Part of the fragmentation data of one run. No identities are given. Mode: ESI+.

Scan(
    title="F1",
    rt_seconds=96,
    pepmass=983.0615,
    MZ=np.array([305.1121, 359.0373, 437.8628, 559.7377, 632.3793, 638.8563, 772.8572, 833.8364, 840.2319, 890.6649, 922.0078, 922.5743, 923.0107, 923.9943]),
    int=np.array([610, 786, 1031, 633, 715, 739, 914, 621, 680, 1067, 10000, 821, 3599, 539])
)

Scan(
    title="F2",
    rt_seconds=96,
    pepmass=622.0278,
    MZ=np.array([315.0178, 373.9585, 374.9785, 382.9976, 443.1753, 445.0326, 448.7975, 476.0211, 477.0043, 489.0328, 495.7203, 504.8785, 540.0031, 622.0280]),
    int=np.array([613, 751, 771, 1025, 761, 835, 835, 803, 782, 676, 825, 751, 1786, 10000])
)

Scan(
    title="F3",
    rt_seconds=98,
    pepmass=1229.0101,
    MZ=np.array([302.9878, 305.2552, 393.2659, 781.7040, 790.2223, 792.5553, 814.9949, 848.7475, 857.2106, 880.1716, 885.8493, 969.6390, 1118.8704, 1228.9979]),
    int=np.array([1530, 745, 558, 572, 1117, 891, 558, 758, 545, 758, 612, 638, 718, 10000])
)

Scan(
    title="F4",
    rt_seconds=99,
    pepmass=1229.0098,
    MZ=np.array([219.1197, 283.1087, 713.1531, 787.9434, 817.8492, 875.6982, 921.6997, 927.9833, 943.9962, 945.0076, 994.6642, 995.9504, 1021.8828, 1229.0009]),
    int=np.array([1582, 1635, 1078, 1061, 1704, 991, 1322, 1009, 1200, 1148, 956, 1548, 1252, 10000])
)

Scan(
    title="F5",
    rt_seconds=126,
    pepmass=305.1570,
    MZ=np.array([178.0210, 212.0280, 216.9983, 285.0537, 303.1756, 305.1613]),
    int=np.array([620, 1037, 989, 548, 679, 10000])
)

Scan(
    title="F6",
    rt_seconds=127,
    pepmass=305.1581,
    MZ=np.array([175.0871, 286.1940, 289.9633, 305.1579]),
    int=np.array([2290, 1022, 1451, 10000])
)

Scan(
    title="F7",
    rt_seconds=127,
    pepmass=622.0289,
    MZ=np.array([227.0458, 289.9454, 342.9966, 359.0922, 380.8552, 413.9809, 415.0277, 421.5161, 460.8651, 477.9875, 483.1743, 549.8568, 558.0357, 622.0273]),
    int=np.array([777, 831, 1639, 1025, 939, 787, 939, 1025, 874, 1423, 798, 874, 1133, 10000])
)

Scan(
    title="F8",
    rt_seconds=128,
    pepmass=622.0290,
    MZ=np.array([302.9795, 307.0812, 332.8372, 364.9652, 373.9609, 388.9633, 405.1253, 411.4658, 475.9926, 480.3060, 501.0326, 540.0355, 558.0287, 622.0292]),
    int=np.array([887, 1394, 1141, 1902, 1141, 1057, 1155, 930, 1295, 972, 1155, 2113, 1226, 10000])
)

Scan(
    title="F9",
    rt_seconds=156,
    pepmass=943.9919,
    MZ=np.array([302.0782, 382.9948, 417.2280, 515.0001, 560.8721, 621.0988, 702.1329, 709.8626, 710.8855, 757.3277, 762.1011, 881.9778, 901.9999, 943.9966]),
    int=np.array([900, 985, 1095, 912, 888, 937, 900, 876, 1241, 1229, 839, 851, 888, 10000])
)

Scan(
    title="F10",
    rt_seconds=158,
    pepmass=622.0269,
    MZ=np.array([194.9444, 292.9320, 340.9384, 347.2635, 373.9271, 391.9185, 411.1480, 446.1420, 447.5030, 455.9854, 509.1942, 540.0117, 558.0223, 622.0309]),
    int=np.array([676, 697, 961, 803, 781, 1088, 707, 718, 929, 665, 729, 1204, 982, 10000])
)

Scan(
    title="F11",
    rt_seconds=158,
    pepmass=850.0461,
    MZ=np.array([225.1449, 301.0648, 382.8016, 450.9365, 531.8247, 541.2116, 566.7384, 611.2280, 640.0345, 676.9956, 689.2510, 734.9109, 808.0013, 809.0037]),
    int=np.array([746, 979, 956, 781, 921, 1527, 1271, 991, 816, 792, 804, 828, 10000, 2471])
)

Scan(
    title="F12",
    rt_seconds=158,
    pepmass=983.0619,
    MZ=np.array([233.1333, 301.0735, 579.0842, 589.9550, 642.0205, 666.0580, 715.0883, 716.8179, 840.9878, 872.1199, 922.0110, 923.0214, 924.0514, 943.9700]),
    int=np.array([1353, 942, 822, 928, 875, 782, 928, 915, 1220, 809, 10000, 2651, 1194, 942])
)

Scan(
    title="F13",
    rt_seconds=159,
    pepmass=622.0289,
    MZ=np.array([349.9622, 379.9310, 413.9963, 429.1537, 461.0080, 467.9380, 475.2102, 476.0077, 492.9048, 524.1158, 540.0053, 549.0239, 558.0144, 622.0320]),
    int=np.array([1096, 1218, 840, 1084, 901, 877, 901, 1498, 1230, 828, 865, 938, 1742, 10000])
)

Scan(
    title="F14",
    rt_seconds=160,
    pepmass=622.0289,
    MZ=np.array([231.0526, 244.9057, 261.1024, 362.9009, 386.2752, 398.0105, 427.0283, 448.9223, 460.9186, 470.8639, 481.9173, 497.9758, 540.0005, 622.0303]),
    int=np.array([1091, 669, 1019, 792, 741, 761, 741, 607, 936, 679, 803, 741, 1770, 10000])
)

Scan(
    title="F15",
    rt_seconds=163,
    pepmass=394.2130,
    MZ=np.array([218.1118, 249.2356, 260.1313, 266.1242, 269.9754, 308.9064, 331.1075, 338.1595, 345.1017, 352.9977, 357.0128, 363.0360, 366.9083, 394.2126]),
    int=np.array([1686, 1411, 843, 1325, 1222, 1635, 1187, 1583, 860, 1170, 706, 1101, 791, 10000])
)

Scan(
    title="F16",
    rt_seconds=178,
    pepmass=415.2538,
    MZ=np.array([197.0542, 216.1293, 218.0786, 236.1055, 239.0951, 239.1561, 242.1339, 255.0651, 256.0660, 268.0688, 291.1416, 313.0686, 343.0770, 374.0958]),
    int=np.array([1266, 1245, 731, 1048, 1005, 797, 983, 10000, 1528, 742, 840, 862, 742, 753])
)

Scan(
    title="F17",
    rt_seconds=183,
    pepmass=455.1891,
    MZ=np.array([200.9313, 229.1740, 232.1559, 238.1744, 239.0900, 240.0869, 241.1028, 242.9082, 281.8788, 309.1432, 312.1179, 328.1423, 331.9918, 348.9843]),
    int=np.array([1119, 724, 823, 1229, 10000, 1833, 966, 735, 988, 966, 944, 856, 856, 900])
)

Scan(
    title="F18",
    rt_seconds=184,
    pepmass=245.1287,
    MZ=np.array([170.1098, 172.1125, 172.2035, 172.8811, 173.1117, 190.1455, 200.1125, 201.1165, 217.1323, 228.0970, 229.1069, 242.9919, 245.1302]),
    int=np.array([845, 1782, 707, 753, 2074, 522, 1981, 568, 3887, 2074, 1936, 1060, 10000])
)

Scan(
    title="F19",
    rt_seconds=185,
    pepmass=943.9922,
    MZ=np.array([341.1806, 348.9147, 400.0618, 409.2098, 494.9011, 521.8228, 566.8726, 575.0540, 612.1645, 652.3687, 654.9202, 714.9197, 780.9009, 943.9898]),
    int=np.array([1117, 1379, 1062, 952, 1089, 911, 1462, 1517, 1669, 1007, 1035, 1227, 1145, 10000])
)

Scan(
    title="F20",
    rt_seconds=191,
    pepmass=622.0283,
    MZ=np.array([245.1332, 310.0193, 319.0688, 335.1012, 352.9360, 359.0425, 362.9098, 393.9643, 411.1710, 477.1528, 509.0161, 540.0001, 558.0115, 622.0283]),
    int=np.array([1241, 1161, 1495, 1202, 1322, 1255, 1255, 1576, 1188, 1121, 1095, 2242, 1428, 10000])
)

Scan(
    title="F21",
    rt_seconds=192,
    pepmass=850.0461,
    MZ=np.array([267.1104, 292.0676, 376.9906, 380.9429, 444.0370, 458.9877, 524.2068, 553.9831, 603.0200, 606.1375, 781.2947, 808.0089, 809.0054, 809.9902]),
    int=np.array([1130, 923, 776, 825, 1012, 874, 1100, 1326, 756, 746, 914, 10000, 3496, 1130])
)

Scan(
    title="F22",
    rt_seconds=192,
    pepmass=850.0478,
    MZ=np.array([187.0520, 267.1220, 301.0829, 414.8089, 481.0310, 514.8945, 554.0764, 564.0580, 605.4293, 746.9675, 807.9939, 808.9940, 809.1256, 809.9961]),
    int=np.array([822, 953, 710, 842, 912, 760, 700, 720, 740, 1105, 10000, 1065, 842, 751])
)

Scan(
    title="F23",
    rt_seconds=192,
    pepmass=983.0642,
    MZ=np.array([209.0794, 211.0542, 267.1094, 268.1157, 404.4298, 545.0641, 547.0128, 631.0854, 750.5783, 759.1679, 775.1766, 922.0098, 923.0226, 983.0551]),
    int=np.array([1145, 1406, 1592, 861, 1210, 1014, 829, 872, 1210, 1069, 1003, 10000, 1592, 1036])
)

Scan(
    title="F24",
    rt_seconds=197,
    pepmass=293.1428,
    MZ=np.array([185.0136, 195.0910, 203.1110, 216.0049, 218.1031, 227.1040, 229.0714, 240.1121, 241.1226, 251.0789, 271.1301, 277.0950, 291.3043, 293.1388]),
    int=np.array([1302, 1628, 1514, 1724, 2913, 1169, 1686, 1686, 1494, 1514, 3027, 3467, 1494, 10000])
)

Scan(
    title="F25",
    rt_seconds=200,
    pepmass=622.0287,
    MZ=np.array([213.1224, 271.0660, 322.8896, 366.1593, 380.0909, 408.9115, 415.0575, 471.0393, 479.1780, 528.9962, 540.0053, 585.2681, 604.7881, 622.0309]),
    int=np.array([3291, 1154, 1462, 1154, 1702, 1309, 1168, 1251, 1140, 1154, 1210, 1210, 1462, 10000])
)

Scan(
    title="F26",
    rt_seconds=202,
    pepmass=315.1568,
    MZ=np.array([188.0765, 194.1547, 197.9064, 199.0920, 214.1334, 216.1171, 233.0709, 240.1110, 277.1026, 284.0840, 287.1526, 288.1533, 293.1481, 315.1564]),
    int=np.array([1112, 764, 1150, 745, 811, 829, 1292, 1885, 745, 1027, 933, 698, 3562, 10000])
)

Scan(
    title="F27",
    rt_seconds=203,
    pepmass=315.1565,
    MZ=np.array([189.0469, 198.9966, 208.8487, 208.9934, 218.0994, 233.0655, 240.1148, 257.2650, 277.0970, 278.0996, 279.2059, 293.1409, 294.9537, 315.1539]),
    int=np.array([1836, 1637, 1198, 1437, 3752, 3274, 1437, 1398, 1896, 2375, 1338, 7227, 1677, 10000])
)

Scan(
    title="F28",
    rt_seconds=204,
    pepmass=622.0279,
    MZ=np.array([186.1763, 225.9265, 264.0243, 312.8746, 339.2241, 397.9718, 424.9014, 442.0331, 457.1228, 476.9737, 477.1230, 540.0000, 558.0275, 622.0284]),
    int=np.array([829, 1020, 863, 773, 908, 863, 1042, 886, 818, 1099, 863, 2489, 1626, 10000])
)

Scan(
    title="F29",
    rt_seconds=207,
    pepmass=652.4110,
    MZ=np.array([211.1444, 244.1397, 292.9074, 304.1267, 352.1503, 373.9700, 380.1904, 398.2461, 412.7821, 416.2784, 445.9627, 506.9008, 606.3479, 631.1360]),
    int=np.array([6748, 6909, 6665, 8213, 6016, 9512, 8047, 8291, 7559, 6748, 8213, 10000, 7236, 8862])
)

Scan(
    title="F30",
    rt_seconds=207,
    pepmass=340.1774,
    MZ=np.array([233.0694, 241.1175, 247.0903, 256.9828, 284.1344, 285.0748, 317.1462, 321.1160, 321.2070, 337.6714, 337.7033, 338.1874, 338.3413, 340.1759]),
    int=np.array([4153, 6665, 5244, 5464, 5083, 4480, 4863, 3936, 9180, 7432, 7871, 4810, 7266, 10000])
)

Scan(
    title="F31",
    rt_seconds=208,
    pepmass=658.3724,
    MZ=np.array([297.1685, 315.8906, 349.0066, 349.9173, 382.0641, 393.1040, 437.1151, 439.1574, 463.0104, 479.1834, 533.2435, 613.8898, 644.5355, 658.3737]),
    int=np.array([334, 320, 391, 358, 329, 367, 554, 301, 320, 329, 301, 429, 372, 10000])
)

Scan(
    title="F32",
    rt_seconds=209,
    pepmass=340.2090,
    MZ=np.array([208.1035, 211.1939, 217.0073, 235.0920, 256.2584, 257.2669, 265.9966, 273.0064, 277.1799, 278.2303, 286.0158, 302.9836, 315.1529, 338.2005]),
    int=np.array([7298, 6598, 10000, 6898, 7500, 6297, 6701, 9798, 7101, 7199, 6598, 7298, 9098, 6198])
)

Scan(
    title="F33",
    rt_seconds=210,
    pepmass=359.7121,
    MZ=np.array([196.0852, 215.1385, 245.1450, 251.0755, 261.1327, 262.1222, 282.0282, 284.1349, 288.0597, 316.1552, 322.1669, 329.6591, 337.1680, 341.2363]),
    int=np.array([3488, 3374, 3335, 3450, 2753, 3412, 4265, 5194, 3335, 2829, 2753, 3530, 10000, 4032])
)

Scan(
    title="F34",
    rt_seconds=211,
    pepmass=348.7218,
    MZ=np.array([187.0917, 196.0114, 202.1016, 213.0292, 213.0890, 224.0248, 235.9724, 260.8837, 275.0641, 275.1230, 305.0988, 309.1949, 334.1795, 347.2005]),
    int=np.array([7544, 7720, 10000, 6401, 9385, 7720, 9297, 6577, 5879, 6143, 6055, 7632, 8511, 6055])
)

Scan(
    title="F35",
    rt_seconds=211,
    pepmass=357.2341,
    MZ=np.array([196.0854, 205.0941, 216.1228, 217.1281, 218.0976, 239.7882, 240.1236, 259.0911, 261.1347, 265.1876, 293.1421, 314.1028, 337.1646, 338.2100]),
    int=np.array([6265, 7759, 4080, 7012, 5059, 4194, 5806, 4080, 5117, 4253, 4312, 5000, 10000, 6494])
)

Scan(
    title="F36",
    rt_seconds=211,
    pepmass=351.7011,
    MZ=np.array([191.0895, 195.0696, 203.0793, 218.9341, 240.1060, 261.1374, 266.0845, 271.0469, 281.0142, 288.9893, 296.0426, 297.9385, 315.0274, 323.2135]),
    int=np.array([5767, 7295, 6846, 5493, 10000, 5854, 6396, 7026, 8921, 5854, 6128, 6665, 6035, 5493])
)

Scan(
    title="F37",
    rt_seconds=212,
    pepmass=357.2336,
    MZ=np.array([195.0876, 202.1102, 211.0974, 216.1265, 218.0994, 227.1383, 233.0723, 237.0992, 277.0994, 306.1490, 321.1273, 337.1705, 339.1788, 346.9017]),
    int=np.array([3005, 2698, 2610, 10000, 2412, 3157, 2434, 2084, 3420, 4146, 3289, 5703, 1952, 2390])
)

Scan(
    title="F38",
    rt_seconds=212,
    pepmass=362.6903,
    MZ=np.array([246.9359, 248.8042, 271.1177, 277.0573, 289.0958, 318.0260, 318.1200, 333.1243, 339.1637, 351.1611, 360.1805, 360.2337, 360.6848, 361.1828]),
    int=np.array([3914, 4534, 4534, 4038, 3665, 3479, 3291, 3416, 4783, 6831, 10000, 3354, 6333, 5527])
)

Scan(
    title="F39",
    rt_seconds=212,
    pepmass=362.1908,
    MZ=np.array([189.0470, 204.9799, 227.1076, 254.9511, 264.8852, 269.2391, 285.1092, 305.0650, 309.0426, 344.9980, 345.0745, 359.6803, 360.2069, 362.1884]),
    int=np.array([5635, 6899, 5283, 8730, 5352, 5068, 6763, 7676, 10000, 4507, 5986, 9575, 7041, 7676])
)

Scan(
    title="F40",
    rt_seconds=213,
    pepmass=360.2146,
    MZ=np.array([205.0872, 232.0713, 233.0713, 277.0871, 298.9632, 304.2097, 308.0681, 311.0692, 313.1407, 324.2164, 331.2181, 337.6609, 339.2171, 344.9904]),
    int=np.array([10000, 5848, 6618, 5848, 7846, 6155, 5925, 5000, 6155, 7002, 9468, 9615, 6155, 6540])
)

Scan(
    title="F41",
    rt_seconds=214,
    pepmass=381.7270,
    MZ=np.array([193.1414, 207.1446, 218.1073, 249.1180, 252.0887, 258.9135, 284.0794, 290.1084, 290.9626, 295.1086, 337.1821, 350.0783, 359.6979, 369.1454]),
    int=np.array([10000, 5846, 7077, 9001, 7001, 5922, 6463, 7462, 7691, 6078, 7462, 6078, 6540, 6924])
)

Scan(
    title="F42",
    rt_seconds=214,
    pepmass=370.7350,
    MZ=np.array([199.9635, 211.0709, 212.9343, 227.1297, 228.0909, 245.0291, 263.0349, 263.0820, 278.0839, 294.9885, 303.1475, 308.0773, 331.2036, 333.1614]),
    int=np.array([7354, 6196, 5869, 7109, 7520, 10000, 6362, 5620, 7769, 7437, 7354, 8345, 7520, 6777])
)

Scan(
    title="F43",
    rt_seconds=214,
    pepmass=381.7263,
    MZ=np.array([175.0572, 178.9988, 217.1109, 218.0997, 240.1115, 262.1290, 263.1124, 277.0911, 298.0799, 306.1429, 338.9954, 357.2286, 359.1777, 375.2074]),
    int=np.array([2433, 2168, 2909, 2327, 4336, 3095, 2195, 4417, 2512, 3174, 2460, 2539, 10000, 2989])
)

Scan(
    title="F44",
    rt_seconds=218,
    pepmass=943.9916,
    MZ=np.array([195.0525, 391.1820, 441.1660, 455.9495, 550.9704, 562.0277, 564.5204, 594.0532, 608.7613, 652.9845, 697.1984, 699.5721, 765.8156, 943.9855]),
    int=np.array([1659, 1094, 1476, 1177, 1393, 1460, 1061, 1061, 1260, 1824, 1094, 1675, 1061, 10000])
)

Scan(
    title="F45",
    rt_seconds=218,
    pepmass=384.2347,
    MZ=np.array([178.1218, 181.0656, 183.1476, 184.1590, 185.1545, 205.1304, 206.0992, 209.0757, 252.9996, 255.1016, 281.0883, 306.0184, 327.0375, 381.6954]),
    int=np.array([513, 616, 5269, 1075, 753, 10000, 507, 657, 582, 534, 561, 698, 609, 520])
)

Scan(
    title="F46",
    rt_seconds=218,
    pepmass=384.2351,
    MZ=np.array([178.1216, 183.1493, 184.1540, 205.1313, 220.1324, 235.1180, 250.1118, 257.0719, 271.1315, 306.0790, 319.1547, 333.2214, 353.0473, 366.0765]),
    int=np.array([1035, 7549, 1077, 10000, 521, 611, 515, 726, 781, 660, 641, 533, 490, 490])
)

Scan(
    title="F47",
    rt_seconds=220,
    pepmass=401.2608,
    MZ=np.array([177.1161, 216.1042, 230.1065, 257.0576, 262.1241, 266.9885, 284.8920, 337.1637, 342.0562, 364.9974, 366.8773, 379.1197, 381.2001, 383.1564]),
    int=np.array([7837, 3423, 3694, 3647, 4324, 3198, 4143, 3784, 3198, 3242, 3198, 4009, 10000, 3784])
)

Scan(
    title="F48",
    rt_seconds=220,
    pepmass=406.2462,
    MZ=np.array([189.0492, 190.0333, 193.0630, 194.0962, 207.0441, 223.1328, 236.0673, 333.0065, 338.1724, 369.1545, 394.2179, 403.2019, 403.7077, 404.2035]),
    int=np.array([5723, 6162, 6602, 6416, 5283, 6162, 6162, 5156, 5659, 5283, 5029, 6040, 6729, 10000])
)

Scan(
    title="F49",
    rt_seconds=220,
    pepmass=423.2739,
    MZ=np.array([213.1255, 227.1088, 233.1508, 233.9826, 240.1107, 249.1578, 267.0287, 274.9091, 316.9845, 337.2057, 350.0679, 375.2021, 392.1658, 403.2089]),
    int=np.array([5840, 6318, 5918, 10000, 7202, 6719, 6401, 6641, 9438, 7119, 6162, 7598, 8320, 9282])
)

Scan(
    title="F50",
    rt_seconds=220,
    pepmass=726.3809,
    MZ=np.array([274.1237, 337.1290, 385.2507, 450.3391, 482.3060, 521.6048, 572.3137, 588.2966, 618.8598, 669.8529, 676.3805, 677.3373, 717.3668, 726.3821]),
    int=np.array([600, 724, 625, 680, 687, 804, 755, 761, 724, 804, 817, 1355, 631, 10000])
)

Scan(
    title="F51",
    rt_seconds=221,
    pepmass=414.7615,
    MZ=np.array([233.0758, 235.1130, 235.1464, 237.0749, 239.0954, 266.0124, 266.0984, 270.0923, 276.9724, 312.9475, 321.1208, 327.2347, 359.0256, 413.2247]),
    int=np.array([7637, 7183, 8364, 8545, 8638, 6909, 8911, 8091, 7002, 7998, 10000, 7729, 7363, 9727])
)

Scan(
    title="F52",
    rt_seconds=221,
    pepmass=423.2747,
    MZ=np.array([202.1045, 211.0461, 213.0557, 218.1028, 233.0750, 239.1162, 239.1528, 240.1084, 262.0707, 284.6890, 286.9637, 306.1485, 368.1593, 403.2134]),
    int=np.array([2583, 2732, 3003, 3213, 3003, 2612, 4595, 2822, 5107, 2554, 2673, 2942, 2764, 10000])
)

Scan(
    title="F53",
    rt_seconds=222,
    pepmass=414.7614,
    MZ=np.array([177.1190, 206.0877, 217.1115, 233.0751, 234.0790, 236.0894, 243.9332, 245.1150, 258.9919, 287.1491, 291.0233, 293.0457, 350.1079, 371.1203]),
    int=np.array([6289, 6025, 4900, 6357, 5630, 6753, 4768, 5830, 7285, 10000, 5762, 7749, 5762, 5229])
)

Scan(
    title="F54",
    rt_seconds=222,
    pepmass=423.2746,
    MZ=np.array([177.1108, 189.0358, 199.0901, 217.0734, 221.1332, 236.9482, 253.1575, 263.1347, 277.0988, 303.1245, 306.1528, 337.6680, 403.2039, 415.2726]),
    int=np.array([5200, 2959, 3303, 3831, 5513, 2834, 3271, 2742, 2834, 2710, 2898, 4609, 10000, 2927])
)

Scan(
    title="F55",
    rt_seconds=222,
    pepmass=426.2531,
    MZ=np.array([188.1016, 199.1249, 218.0972, 284.1413, 305.1632, 328.1672, 346.2187, 350.1771, 356.1370, 391.1631, 391.1954, 396.2094, 403.2056, 407.1957]),
    int=np.array([5072, 5121, 8438, 9901, 4585, 4585, 4488, 5220, 4634, 5413, 4975, 7168, 10000, 4681])
)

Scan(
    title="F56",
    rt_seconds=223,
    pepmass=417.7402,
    MZ=np.array([209.0715, 211.0478, 219.1144, 230.1148, 233.0798, 241.1689, 261.1342, 265.0795, 307.9638, 310.0948, 319.7913, 365.0506, 371.0546, 405.2009]),
    int=np.array([2595, 6299, 3625, 3169, 10000, 4504, 2520, 3589, 4314, 2939, 2556, 2520, 2671, 2976])
)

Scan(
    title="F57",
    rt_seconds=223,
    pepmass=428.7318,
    MZ=np.array([177.1117, 209.9566, 224.8937, 265.9091, 285.0573, 303.0013, 313.1177, 348.0331, 386.9724, 425.7232, 426.2217, 426.2398, 426.7204, 428.7306]),
    int=np.array([1502, 1442, 1694, 1769, 1546, 1278, 1352, 1442, 1502, 4875, 1442, 1799, 1576, 10000])
)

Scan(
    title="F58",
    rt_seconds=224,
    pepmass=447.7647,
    MZ=np.array([218.1094, 240.0595, 248.8789, 285.1209, 294.9211, 316.1932, 334.9680, 341.0190, 347.1670, 355.9680, 400.1725, 408.0663, 425.2292, 425.7169]),
    int=np.array([4946, 5304, 4335, 4029, 4132, 3826, 4692, 4029, 7701, 4029, 3672, 3672, 10000, 4844])
)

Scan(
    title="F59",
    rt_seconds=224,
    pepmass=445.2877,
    MZ=np.array([181.0321, 240.1171, 263.8836, 264.1247, 286.1111, 298.9329, 301.2141, 312.9849, 321.1203, 362.1186, 372.1903, 410.2052, 425.2102, 425.7171]),
    int=np.array([4541, 4644, 4236, 4387, 4695, 5103, 4082, 4695, 4541, 4133, 4846, 5000, 10000, 9795])
)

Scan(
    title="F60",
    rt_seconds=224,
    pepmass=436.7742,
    MZ=np.array([177.1087, 199.1254, 229.0971, 279.0841, 287.0977, 307.9757, 341.2385, 370.0369, 374.9479, 391.1447, 392.1893, 419.2346, 420.1340, 435.2050]),
    int=np.array([8125, 7500, 7969, 5391, 7188, 10000, 6406, 5312, 8750, 7188, 6797, 5391, 5312, 5859])
)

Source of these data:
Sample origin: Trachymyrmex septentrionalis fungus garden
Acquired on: maXis
Extract: dichloromethane/methanol
Method: C18 reversed phase, ESI, maXis Q-TOF
Material: fungus garden
Data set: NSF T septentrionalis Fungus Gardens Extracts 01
